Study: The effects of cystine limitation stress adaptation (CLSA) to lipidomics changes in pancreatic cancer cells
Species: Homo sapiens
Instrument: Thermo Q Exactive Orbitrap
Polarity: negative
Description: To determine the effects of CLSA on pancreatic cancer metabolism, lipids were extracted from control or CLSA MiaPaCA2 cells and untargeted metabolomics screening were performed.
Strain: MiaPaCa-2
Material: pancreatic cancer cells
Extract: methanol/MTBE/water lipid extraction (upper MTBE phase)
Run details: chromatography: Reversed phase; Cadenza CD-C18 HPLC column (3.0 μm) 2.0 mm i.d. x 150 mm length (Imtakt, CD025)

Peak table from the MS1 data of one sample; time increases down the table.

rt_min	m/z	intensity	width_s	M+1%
7.65	241.181	7.3e4	41	-
7.65	352.125	7.1e4	38	-
7.65	287.223	6.1e4	47	-
7.67	241.997	1.2e5	15	-
7.67	507.208	1.1e5	12	-
7.67	279.233	1.1e5	12	-
7.67	387.027	1.0e5	17	-
7.67	258.038	6.9e4	12	-
7.71	429.284	2.1e5	20	-
7.71	479.338	9.6e4	11	-
7.71	369.036	8.1e4	35	-
7.71	423.008	7.4e4	27	-
7.74	469.279	3.8e5	20	29
7.74	146.940	1.8e5	17	-
7.74	501.344	1.5e5	23	-
7.74	319.104	9.7e4	61	-
7.74	417.214	9.5e4	15	-
7.74	186.114	9.0e4	40	-
7.74	306.128	8.0e4	50	-
7.74	191.014	7.8e4	17	-
7.78	393.259	3.3e5	21	28
7.78	443.302	1.2e5	13	-
7.78	287.150	1.1e5	49	-
7.78	529.339	1.1e5	13	-
7.78	517.265	9.3e4	13	-
7.78	159.031	9.2e4	17	-
7.78	443.193	8.5e4	28	-
7.78	269.176	7.5e4	53	-
7.83	500.209	2.0e5	14	-
7.83	594.379	1.7e5	20	-
7.83	301.093	1.2e5	24	-
7.83	437.204	1.1e5	22	-
7.83	533.260	9.7e4	15	-
7.83	461.240	9.3e4	47	-
7.83	349.187	8.0e4	35	-
7.86	515.359	1.1e5	21	-
7.86	477.323	1.0e5	13	-
7.86	410.168	7.3e4	36	-
7.86	464.223	7.0e4	22	-
7.86	274.138	6.7e4	26	-
7.86	153.020	6.6e4	27	-
7.89	553.250	1.2e5	13	-
7.89	165.020	9.9e4	30	-
7.89	304.112	8.1e4	14	-
7.89	163.041	8.0e4	32	-
7.89	415.198	7.8e4	11	-
7.89	535.276	6.5e4	21	-
7.93	311.975	9.8e4	27	-
7.93	565.252	9.4e4	17	-
7.93	275.077	9.4e4	26	-
7.93	407.157	8.5e4	48	-
7.93	531.207	7.7e4	28	-
7.93	216.014	6.4e4	40	-
7.93	561.293	5.6e4	23	-
7.96	393.177	1.1e5	29	-
7.96	377.182	1.1e5	41	-
7.96	333.019	6.6e4	72	-
8.01	159.977	3.6e5	30	-
8.01	421.264	2.0e5	20	-
8.01	519.245	1.2e5	23	-
8.01	231.124	1.1e5	25	-
8.01	405.265	1.0e5	15	-
8.01	635.294	9.2e4	25	-
8.01	444.974	8.0e4	22	-
8.01	554.248	6.9e4	15	-
8.01	335.172	6.9e4	16	-
8.01	491.250	6.5e4	29	-
8.01	201.041	5.9e4	13	-
8.05	156.982	1.8e5	28	-
8.05	465.199	1.2e5	20	-
8.05	223.020	1.1e5	21	-
8.05	428.188	1.0e5	15	-
8.05	263.077	9.2e4	18	-
8.05	371.172	8.4e4	16	-
8.05	505.139	6.3e4	21	-
8.08	365.247	4.2e5	16	20
8.08	245.067	1.7e5	73	-
8.08	403.268	1.3e5	19	-
8.08	465.235	1.1e5	48	-
8.08	276.992	1.1e5	42	-
8.08	473.203	1.0e5	9	-
8.08	375.203	9.8e4	22	-
8.08	405.214	9.0e4	38	-
8.08	508.204	8.6e4	17	-
8.08	331.104	8.0e4	32	-
8.08	593.283	7.9e4	49	-
8.08	420.197	7.8e4	75	-
8.08	215.166	7.5e4	16	-
8.08	269.140	7.2e4	28	-
8.08	387.027	7.1e4	52	-
8.08	379.198	6.7e4	32	-
8.08	357.119	6.6e4	82	-
8.08	468.173	6.3e4	63	-
8.08	259.155	6.3e4	28	-
8.08	257.067	6.2e4	44	-
8.08	366.141	5.7e4	14	-
8.13	144.993	3.1e5	173	-
8.13	313.239	3.0e5	23	-
8.13	204.957	1.5e5	76	-
8.13	535.240	1.0e5	25	-
